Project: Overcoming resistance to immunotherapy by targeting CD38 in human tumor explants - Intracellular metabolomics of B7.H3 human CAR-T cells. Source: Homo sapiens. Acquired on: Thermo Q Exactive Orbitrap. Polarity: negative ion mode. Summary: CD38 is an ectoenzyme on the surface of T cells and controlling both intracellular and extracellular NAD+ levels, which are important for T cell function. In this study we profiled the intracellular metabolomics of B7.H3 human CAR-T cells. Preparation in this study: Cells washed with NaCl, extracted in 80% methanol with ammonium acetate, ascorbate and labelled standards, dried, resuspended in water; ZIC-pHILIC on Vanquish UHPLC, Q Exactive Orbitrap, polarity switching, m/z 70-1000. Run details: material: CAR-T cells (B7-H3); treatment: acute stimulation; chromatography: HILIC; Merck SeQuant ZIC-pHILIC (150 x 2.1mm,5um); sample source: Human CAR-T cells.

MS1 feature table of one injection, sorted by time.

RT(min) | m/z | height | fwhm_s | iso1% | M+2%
12.96 | 238.967 | 3.5e5 | 21 | - | -
12.96 | 543.950 | 2.9e5 | 18 | 25 | 17
12.98 | 446.903 | 1.5e5 | 33 | 30 | -
13.00 | 116.978 | 1.7e5 | 12 | - | -
13.04 | 298.020 | 2.5e5 | 19 | 15 | -
13.04 | 138.965 | 1.6e5 | 21 | - | -
13.06 | 96.977 | 5.7e5 | 11 | - | -
13.06 | 116.987 | 1.7e5 | 24 | - | -
13.16 | 368.925 | 2.0e5 | 31 | - | -
13.18 | 381.031 | 5.2e5 | 17 | 14 | -
13.22 | 315.035 | 1.5e5 | 44 | - | -
13.30 | 240.053 | 5.5e5 | 11 | - | -
13.30 | 361.041 | 4.5e5 | 15 | 16 | -
13.30 | 149.027 | 2.7e5 | 11 | - | -
13.38 | 231.014 | 1.2e6 | 13 | 9 | -
13.38 | 159.030 | 8.8e5 | 12 | 6 | -
13.38 | 321.046 | 4.2e5 | 14 | 16 | -
13.38 | 187.996 | 2.1e5 | 12 | - | -
13.38 | 213.004 | 1.6e5 | 14 | - | -
13.42 | 245.030 | 1.8e5 | 18 | - | -
13.44 | 204.999 | 7.3e5 | 16 | - | -
13.44 | 99.009 | 3.6e5 | 31 | - | -
13.44 | 273.025 | 2.5e5 | 34 | - | -
13.44 | 240.870 | 1.8e5 | 28 | - | -
13.46 | 258.920 | 9.5e5 | 297 | - | -
13.46 | 288.949 | 5.3e5 | 77 | - | -
13.50 | 313.004 | 5.6e5 | 102 | 8 | -
13.52 | 366.927 | 1.8e5 | 97 | - | -
13.54 | 124.988 | 8.9e5 | 12 | 7 | -
13.54 | 161.009 | 7.9e5 | 28 | - | -
13.54 | 173.009 | 4.8e5 | 85 | - | -
13.56 | 185.009 | 2.6e5 | 16 | - | -
13.56 | 303.035 | 2.2e5 | 16 | - | -
13.56 | 349.041 | 1.6e5 | 15 | - | -
13.58 | 145.098 | 6.4e5 | 19 | 8 | -
13.58 | 319.063 | 1.7e5 | 16 | - | -
13.60 | 312.007 | 1.5e5 | 98 | - | -
13.62 | 327.077 | 3.2e5 | 18 | 13 | -
13.62 | 103.003 | 2.2e5 | 29 | - | -
13.63 | 277.020 | 4.1e5 | 15 | 12 | -
13.65 | 217.035 | 5.7e5 | 13 | 11 | -
13.65 | 259.009 | 1.5e5 | 17 | - | -
13.67 | 233.030 | 4.9e5 | 14 | - | -
13.67 | 279.035 | 1.6e5 | 14 | - | -
13.73 | 145.014 | 7.2e5 | 17 | 6 | -
13.73 | 115.003 | 4.9e5 | 18 | - | -
13.73 | 240.051 | 4.3e5 | 13 | 13 | -
13.73 | 117.019 | 3.0e5 | 38 | - | -
13.73 | 502.013 | 2.4e5 | 12 | - | -
13.73 | 291.981 | 2.0e5 | 14 | - | -
13.73 | 424.036 | 1.9e5 | 13 | - | -
13.73 | 342.044 | 1.6e5 | 13 | - | -
13.73 | 369.959 | 1.5e5 | 15 | - | -
13.75 | 292.977 | 7.4e5 | 14 | 7 | -
13.79 | 370.955 | 6.6e5 | 15 | 16 | 6
13.87 | 198.988 | 2.8e5 | 15 | - | -
13.89 | 335.025 | 1.6e5 | 20 | - | -
13.93 | 380.905 | 1.9e5 | 258 | - | -
13.95 | 275.040 | 1.7e5 | 48 | - | -
13.97 | 390.981 | 3.8e5 | 152 | - | -
13.97 | 192.069 | 2.4e5 | 11 | - | -
13.97 | 299.004 | 1.5e5 | 16 | - | -
13.99 | 239.140 | 1.8e5 | 261 | - | -
14.01 | 302.928 | 1.7e5 | 297 | - | -
14.03 | 301.050 | 2.4e5 | 20 | - | -
14.03 | 163.025 | 1.9e5 | 161 | - | -
14.09 | 233.924 | 2.4e5 | 252 | - | -
14.09 | 235.953 | 1.6e5 | 19 | - | -
14.11 | 231.014 | 1.0e6 | 13 | 9 | -
14.11 | 96.977 | 6.0e5 | 60 | - | -
14.11 | 174.954 | 5.5e5 | 254 | - | -
14.11 | 289.020 | 4.8e5 | 18 | 12 | -
14.11 | 210.931 | 2.3e5 | 209 | - | -
14.11 | 156.078 | 1.8e5 | 19 | - | -
14.11 | 313.930 | 1.8e5 | 18 | - | -
14.11 | 234.921 | 1.7e5 | 224 | - | -
14.13 | 195.086 | 9.7e5 | 19 | 7 | -
14.13 | 369.198 | 4.4e5 | 14 | 16 | -
14.13 | 178.059 | 3.7e5 | 19 | - | -
14.13 | 235.078 | 3.6e5 | 20 | - | -
14.13 | 379.206 | 3.3e5 | 14 | - | -
14.13 | 156.944 | 1.6e5 | 257 | - | -
14.15 | 138.093 | 6.2e5 | 19 | - | -
14.15 | 205.094 | 4.4e5 | 19 | - | -
14.15 | 187.071 | 1.6e5 | 18 | - | -
14.16 | 333.046 | 4.8e5 | 63 | - | -
14.16 | 467.141 | 3.3e5 | 185 | - | -
14.18 | 155.947 | 2.3e5 | 128 | - | -
14.18 | 182.109 | 2.1e5 | 20 | - | -
14.18 | 169.098 | 1.8e5 | 341 | - | -
14.20 | 173.957 | 7.6e5 | 257 | - | -
14.20 | 245.087 | 2.0e5 | 20 | - | -
14.24 | 236.105 | 1.7e5 | 313 | - | -
14.24 | 133.014 | 1.5e5 | 78 | - | -
14.34 | 259.009 | 4.9e5 | 15 | 12 | -
14.34 | 187.024 | 1.9e5 | 15 | - | -
14.40 | 96.977 | 6.2e5 | 28 | - | -
14.52 | 379.052 | 2.0e5 | 61 | - | -
14.54 | 387.020 | 2.8e5 | 17 | 15 | -
14.60 | 94.993 | 3.1e5 | 108 | - | -
14.64 | 196.976 | 2.2e5 | 15 | - | -
14.70 | 274.880 | 5.0e5 | 63 | - | -
14.72 | 350.860 | 1.3e6 | 60 | 29 | -
14.72 | 192.911 | 6.5e5 | 57 | - | -
14.72 | 196.903 | 6.0e5 | 39 | - | -
14.72 | 270.888 | 2.9e5 | 56 | - | -
14.72 | 428.837 | 2.8e5 | 74 | - | -
14.72 | 271.009 | 2.2e5 | 18 | - | -
14.76 | 273.882 | 1.2e6 | 59 | 6 | 7
14.78 | 352.857 | 1.8e5 | 65 | - | -
14.80 | 276.931 | 5.0e5 | 300 | - | -
14.80 | 117.928 | 1.7e5 | 35 | - | -
14.86 | 149.009 | 7.7e5 | 12 | 5 | -
14.86 | 96.977 | 5.6e5 | 18 | - | -
14.86 | 299.004 | 4.2e5 | 19 | 14 | -
14.92 | 280.902 | 2.1e5 | 294 | - | -
14.92 | 118.998 | 1.8e5 | 13 | - | -
14.92 | 227.019 | 1.6e5 | 15 | - | -
14.97 | 259.920 | 1.9e5 | 269 | - | -
14.99 | 95.980 | 8.0e5 | 43 | - | -
14.99 | 298.913 | 5.2e5 | 309 | - | -
14.99 | 320.895 | 3.7e5 | 205 | - | -
15.01 | 112.937 | 8.0e5 | 11 | - | -
15.01 | 358.880 | 2.9e5 | 160 | - | -
15.01 | 380.862 | 1.6e5 | 165 | - | -
15.05 | 398.873 | 1.5e5 | 189 | - | -
15.09 | 116.928 | 9.7e5 | 20 | - | -
15.09 | 96.970 | 5.0e5 | 190 | - | -
15.13 | 135.945 | 8.6e5 | 54 | - | -
15.13 | 170.997 | 3.4e5 | 229 | - | -
15.17 | 331.030 | 2.1e5 | 16 | 16 | -
15.17 | 257.030 | 2.0e5 | 12 | - | -
15.17 | 149.027 | 1.5e5 | 21 | - | -
15.19 | 299.062 | 2.6e5 | 21 | - | -
15.25 | 94.993 | 3.5e5 | 35 | - | -
15.27 | 135.945 | 1.1e6 | 13 | - | -
15.41 | 137.940 | 4.4e5 | 135 | - | -
15.43 | 474.842 | 3.2e5 | 131 | - | -
15.45 | 337.898 | 2.0e5 | 139 | - | -
15.47 | 260.873 | 3.5e5 | 18 | - | -
15.47 | 282.855 | 1.8e5 | 18 | - | -
15.49 | 406.902 | 1.3e6 | 149 | 21 | 13
15.49 | 116.928 | 6.5e5 | 89 | - | -
15.49 | 242.961 | 3.3e5 | 331 | - | -
15.49 | 220.936 | 2.6e5 | 317 | - | -
15.49 | 335.902 | 2.4e5 | 258 | - | -
15.49 | 164.984 | 2.1e5 | 380 | - | -
15.49 | 158.925 | 1.8e5 | 18 | - | -
15.51 | 336.898 | 8.8e5 | 257 | - | -
15.51 | 100.985 | 7.5e5 | 26 | - | -
15.51 | 96.977 | 5.5e5 | 27 | - | -
15.51 | 396.865 | 3.2e5 | 136 | 31 | -
15.51 | 294.179 | 2.5e5 | 340 | - | -
15.51 | 318.858 | 1.5e5 | 13 | - | -
15.53 | 237.124 | 7.0e5 | 321 | - | -
15.53 | 328.925 | 5.5e5 | 202 | - | -
15.53 | 414.876 | 2.7e5 | 131 | 33 | -
15.59 | 96.977 | 5.3e5 | 31 | - | -
15.61 | 135.945 | 1.1e6 | 5 | - | -
15.63 | 94.993 | 3.6e5 | 16 | - | -
15.63 | 411.089 | 2.9e5 | 191 | - | -
15.65 | 484.879 | 5.7e5 | 144 | - | -
15.69 | 135.945 | 1.0e6 | 10 | - | -
15.69 | 95.980 | 8.1e5 | 30 | - | -
15.75 | 94.993 | 3.6e5 | 10 | - | -
15.81 | 485.879 | 1.5e5 | 134 | - | -
15.87 | 310.902 | 5.0e5 | 194 | - | -
15.87 | 292.891 | 4.9e5 | 209 | - | -
15.87 | 370.869 | 2.4e5 | 171 | 30 | -
15.89 | 562.857 | 2.4e5 | 106 | - | -
16.03 | 95.980 | 7.6e5 | 25 | - | -
16.03 | 100.985 | 7.6e5 | 28 | - | -
16.27 | 135.945 | 9.2e5 | 31 | - | -
16.33 | 96.977 | 5.4e5 | 23 | - | -
16.33 | 94.993 | 4.2e5 | 18 | - | -
16.53 | 208.934 | 5.3e5 | 207 | - | -
16.53 | 286.911 | 2.5e5 | 211 | - | -
16.55 | 250.947 | 3.7e5 | 206 | - | -
16.59 | 94.993 | 4.6e5 | 8 | - | -
16.59 | 314.886 | 2.7e5 | 196 | - | -
16.61 | 154.959 | 2.3e5 | 199 | - | -
16.63 | 96.977 | 5.1e5 | 19 | - | -
16.75 | 100.985 | 1.0e6 | 42 | - | -
16.77 | 95.980 | 7.4e5 | 56 | - | -
16.77 | 94.993 | 4.6e5 | 11 | - | -
16.93 | 96.977 | 4.7e5 | 8 | - | -
16.99 | 360.888 | 1.6e5 | 81 | - | -
17.11 | 96.977 | 4.9e5 | 7 | - | -
17.21 | 235.953 | 1.6e5 | 48 | - | -
17.27 | 116.928 | 4.8e5 | 41 | - | -
17.29 | 172.970 | 3.5e5 | 197 | - | -
17.29 | 313.930 | 2.7e5 | 41 | - | -
17.33 | 94.993 | 5.4e5 | 26 | - | -
17.35 | 100.985 | 1.3e6 | 23 | - | -
17.35 | 254.919 | 2.1e5 | 113 | - | -
17.35 | 354.878 | 1.8e5 | 99 | - | -
17.45 | 95.980 | 7.7e5 | 64 | - | -
17.47 | 96.977 | 5.0e5 | 36 | - | -
17.47 | 376.860 | 1.7e5 | 65 | 22 | -
17.49 | 116.959 | 2.0e5 | 333 | - | -
17.49 | 281.150 | 1.5e5 | 258 | - | -
17.59 | 166.054 | 4.7e5 | 27 | - | -
17.59 | 163.072 | 4.2e5 | 16 | - | -
17.61 | 118.009 | 1.6e5 | 64 | - | -
17.63 | 204.913 | 2.5e5 | 124 | - | -
17.63 | 194.952 | 1.9e5 | 27 | - | -
17.63 | 799.728 | 1.9e5 | 5 | - | -
17.66 | 178.934 | 2.2e5 | 89 | - | -
17.70 | 478.856 | 2.3e5 | 6 | - | -
17.70 | 951.688 | 2.2e5 | 6 | - | -
17.70 | 222.915 | 1.6e5 | 8 | - | -
17.72 | 392.854 | 1.8e5 | 6 | - | -
17.74 | 979.345 | 5.6e5 | 23 | - | -
17.74 | 82.974 | 4.3e5 | 13 | - | -
17.74 | 895.704 | 4.2e5 | 26 | - | -
17.74 | 200.957 | 3.9e5 | 43 | - | -
17.74 | 134.985 | 2.4e5 | 12 | - | -
17.76 | 207.953 | 4.9e5 | 24 | - | -
17.76 | 873.714 | 4.2e5 | 6 | - | -
17.76 | 150.962 | 3.8e5 | 8 | - | -
17.76 | 141.981 | 2.7e5 | 6 | - | -
17.78 | 378.885 | 7.7e5 | 21 | - | -
17.78 | 268.938 | 3.8e5 | 8 | - | -
17.78 | 412.885 | 3.6e5 | 13 | - | -
17.78 | 228.956 | 2.2e5 | 7 | - | -
17.80 | 803.071 | 7.4e5 | 14 | - | -
17.80 | 91.022 | 5.0e5 | 142 | - | -
17.80 | 789.740 | 4.8e5 | 21 | - | -
17.80 | 482.871 | 2.4e5 | 9 | - | -
17.82 | 873.381 | 1.3e6 | 22 | - | -
17.82 | 228.940 | 1.2e6 | 17 | - | -
17.82 | 204.970 | 9.3e5 | 21 | - | -
17.82 | 966.013 | 7.0e5 | 23 | - | -
17.82 | 82.975 | 6.4e5 | 11 | - | -
17.82 | 732.427 | 6.3e5 | 13 | - | -
17.82 | 909.034 | 5.9e5 | 7 | - | -
17.82 | 246.897 | 5.1e5 | 18 | - | -
17.82 | 237.932 | 5.0e5 | 21 | - | -
17.82 | 91.637 | 4.7e5 | 18 | - | -
17.82 | 898.708 | 4.5e5 | 20 | - | -
17.82 | 254.928 | 3.9e5 | 23 | - | -
17.82 | 208.954 | 3.1e5 | 11 | - | -
17.82 | 85.752 | 2.8e5 | 17 | - | -
17.82 | 229.023 | 2.4e5 | 11 | - | -
17.82 | 85.751 | 2.2e5 | 11 | - | -
17.84 | 162.966 | 1.3e6 | 20 | - | -
17.84 | 825.227 | 1.1e6 | 15 | - | -
17.84 | 256.926 | 1.0e6 | 25 | - | -
17.84 | 845.227 | 9.7e5 | 6 | 73 | -
17.84 | 692.783 | 8.0e5 | 11 | - | -
17.84 | 156.955 | 7.8e5 | 18 | - | -
17.84 | 270.942 | 6.6e5 | 17 | - | -
17.84 | 719.096 | 6.4e5 | 16 | - | -
17.84 | 228.947 | 5.6e5 | 24 | - | -
17.84 | 73.978 | 4.1e5 | 17 | - | -
17.84 | 142.982 | 3.9e5 | 20 | - | -
17.84 | 82.087 | 3.4e5 | 17 | - | -
17.84 | 82.085 | 3.4e5 | 11 | - | -
17.84 | 103.411 | 3.4e5 | 10 | - | -
17.84 | 944.691 | 3.3e5 | 9 | - | -
17.84 | 228.837 | 2.7e5 | 15 | - | -
17.84 | 83.725 | 2.6e5 | 21 | - | -
17.86 | 944.023 | 1.1e6 | 18 | - | -
17.86 | 124.001 | 1.1e6 | 25 | - | -
17.86 | 580.311 | 9.8e5 | 14 | 78 | -
17.86 | 760.755 | 9.7e5 | 10 | - | -
17.86 | 362.890 | 9.6e5 | 17 | - | -
17.86 | 749.764 | 8.7e5 | 10 | - | -
17.86 | 683.775 | 8.3e5 | 11 | - | -
17.86 | 335.397 | 7.8e5 | 11 | - | -
17.86 | 813.736 | 7.7e5 | 11 | - | -
17.86 | 866.720 | 6.5e5 | 15 | - | -
17.86 | 648.118 | 6.2e5 | 15 | - | -
17.86 | 790.074 | 5.9e5 | 15 | - | -
17.86 | 684.109 | 4.6e5 | 9 | - | -
17.86 | 838.728 | 3.8e5 | 17 | - | -
17.86 | 76.200 | 3.6e5 | 18 | - | -
17.86 | 70.312 | 3.5e5 | 14 | - | -
17.86 | 376.886 | 3.4e5 | 9 | - | -
17.86 | 100.219 | 3.3e5 | 17 | - | -
17.86 | 168.973 | 3.1e5 | 10 | - | -
17.86 | 373.884 | 2.5e5 | 16 | - | -
17.86 | 220.963 | 2.3e5 | 7 | - | -
17.88 | 983.674 | 1.4e6 | 23 | - | -
17.88 | 970.685 | 1.3e6 | 16 | - | -
17.88 | 707.771 | 1.1e6 | 15 | - | -
17.88 | 296.918 | 9.9e5 | 17 | - | -
17.88 | 898.207 | 8.6e5 | 16 | - | -
17.88 | 601.804 | 7.9e5 | 8 | - | -
17.88 | 590.814 | 6.4e5 | 14 | - | -
17.88 | 767.750 | 6.3e5 | 16 | - | -
17.88 | 825.395 | 6.3e5 | 17 | - | -
17.88 | 931.025 | 5.4e5 | 21 | - | -
17.88 | 454.351 | 4.8e5 | 22 | 89 | -
17.88 | 180.970 | 3.9e5 | 22 | - | -
17.88 | 70.312 | 3.8e5 | 14 | - | -
17.88 | 896.039 | 3.5e5 | 14 | - | -
17.88 | 103.413 | 3.2e5 | 20 | - | -
17.89 | 696.773 | 1.3e6 | 13 | - | -
17.89 | 188.956 | 1.0e6 | 18 | - | -
17.89 | 303.908 | 9.2e5 | 14 | - | -
17.89 | 878.211 | 8.5e5 | 15 | - | -
17.89 | 402.883 | 8.4e5 | 9 | - | -
17.89 | 860.718 | 7.4e5 | 8 | - | -
17.89 | 387.878 | 7.0e5 | 13 | - | -
17.89 | 315.401 | 6.7e5 | 9 | - | -
17.89 | 931.193 | 5.9e5 | 14 | - | -
17.89 | 242.944 | 5.1e5 | 11 | - | -
17.89 | 909.710 | 5.1e5 | 18 | - | -
17.89 | 376.906 | 4.7e5 | 23 | - | -
17.89 | 180.926 | 4.7e5 | 18 | - | -
17.89 | 984.176 | 4.4e5 | 15 | - | -
17.89 | 211.952 | 4.3e5 | 14 | - | -
17.89 | 183.983 | 4.0e5 | 8 | - | -
17.89 | 705.773 | 4.0e5 | 8 | - | -
17.89 | 73.977 | 3.3e5 | 17 | - | -
17.89 | 76.199 | 3.2e5 | 17 | - | -
17.89 | 697.107 | 3.0e5 | 10 | - | -
17.89 | 360.892 | 2.4e5 | 15 | - | -
17.91 | 295.404 | 1.3e6 | 19 | - | -
17.91 | 343.896 | 9.3e5 | 11 | - | -
17.91 | 754.419 | 7.8e5 | 18 | - | -
17.91 | 91.639 | 6.0e5 | 17 | - | -
17.91 | 102.990 | 5.7e5 | 30 | - | -
17.91 | 356.903 | 5.6e5 | 23 | - | -
17.91 | 420.864 | 5.5e5 | 14 | - | -
17.91 | 951.190 | 5.4e5 | 11 | 73 | -
17.91 | 100.001 | 5.2e5 | 19 | - | -
17.91 | 188.948 | 4.3e5 | 13 | - | -
17.91 | 372.893 | 4.1e5 | 26 | - | -
17.91 | 661.448 | 3.4e5 | 11 | - | -
17.91 | 323.905 | 3.3e5 | 21 | - | -
17.91 | 162.983 | 3.1e5 | 15 | - | -
17.91 | 185.975 | 2.9e5 | 14 | - | -
17.91 | 817.401 | 2.8e5 | 13 | - | -
17.91 | 162.974 | 2.7e5 | 9 | - | -
17.91 | 230.947 | 2.4e5 | 26 | - | -
17.95 | 171.960 | 1.1e6 | 10 | - | -
17.95 | 277.924 | 1.1e6 | 24 | - | -
17.95 | 860.385 | 6.8e5 | 15 | - | -
17.95 | 384.875 | 6.7e5 | 10 | - | -
17.95 | 386.880 | 5.7e5 | 13 | - | -
17.95 | 101.989 | 5.4e5 | 36 | - | -
17.95 | 84.009 | 4.6e5 | 171 | - | -
17.95 | 417.861 | 4.4e5 | 11 | - | -
17.95 | 720.766 | 4.1e5 | 15 | - | -
17.95 | 163.015 | 3.9e5 | 18 | - | -
17.95 | 306.921 | 3.9e5 | 31 | - | -
17.95 | 838.395 | 3.8e5 | 11 | - | -
17.95 | 162.936 | 3.2e5 | 13 | - | -
17.95 | 91.739 | 2.4e5 | 23 | - | -
17.95 | 352.861 | 2.2e5 | 22 | - | -
17.97 | 162.970 | 6.4e5 | 14 | - | -
17.97 | 389.876 | 5.9e5 | 19 | - | -
17.97 | 878.711 | 5.3e5 | 24 | - | -
17.97 | 310.934 | 5.3e5 | 21 | - | -
17.97 | 468.855 | 5.1e5 | 22 | - | -
17.97 | 286.890 | 4.5e5 | 21 | - | -
17.97 | 655.289 | 4.2e5 | 15 | - | -
17.97 | 120.972 | 2.2e5 | 9 | - | -
17.99 | 527.329 | 4.6e5 | 5 | - | -
17.99 | 416.898 | 4.1e5 | 21 | - | -
17.99 | 100.982 | 3.2e5 | 23 | - | -
17.99 | 163.112 | 2.5e5 | 17 | - | -
17.99 | 315.901 | 2.3e5 | 8 | - | -
18.01 | 228.922 | 1.0e6 | 8 | - | -
18.01 | 874.048 | 3.1e5 | 5 | - | -
18.01 | 171.012 | 3.0e5 | 38 | - | -
18.03 | 188.930 | 3.6e5 | 8 | - | -
18.03 | 93.034 | 3.3e5 | 61 | - | -
18.03 | 478.856 | 2.1e5 | 8 | - | -
18.03 | 412.885 | 1.9e5 | 7 | - | -
18.05 | 122.971 | 3.5e5 | 7 | - | -
18.05 | 373.884 | 2.7e5 | 5 | - | -
18.05 | 292.891 | 1.9e5 | 7 | - | -
18.07 | 120.972 | 3.9e5 | 55 | - | -
18.07 | 984.672 | 1.8e5 | 7 | - | -
18.12 | 138.941 | 8.8e5 | 6 | - | -
18.12 | 162.969 | 6.1e5 | 10 | - | -
18.12 | 122.972 | 2.9e5 | 6 | - | -
18.14 | 266.928 | 4.4e5 | 38 | - | -
18.14 | 830.050 | 3.5e5 | 5 | - | -
18.14 | 958.678 | 3.3e5 | 10 | - | -
18.14 | 724.086 | 2.7e5 | 5 | - | -
18.14 | 808.061 | 2.3e5 | 9 | - | -
18.14 | 936.015 | 2.0e5 | 8 | - | -
18.14 | 342.882 | 2.0e5 | 8 | - | -
18.14 | 409.356 | 1.7e5 | 10 | - | -
18.16 | 522.805 | 1.2e6 | 11 | - | -
18.16 | 673.768 | 7.8e5 | 12 | - | -
18.16 | 726.749 | 7.4e5 | 8 | 18 | -
18.16 | 746.744 | 4.8e5 | 10 | - | -
18.16 | 779.732 | 4.3e5 | 10 | - | -
18.16 | 885.696 | 3.6e5 | 8 | - | -
18.16 | 832.714 | 3.5e5 | 7 | - | -
18.16 | 799.728 | 3.5e5 | 7 | - | -
18.16 | 587.797 | 2.9e5 | 9 | - | -
18.16 | 100.989 | 2.6e5 | 6 | - | -
18.16 | 938.677 | 2.5e5 | 5 | - | -
18.16 | 747.246 | 1.8e5 | 6 | - | -
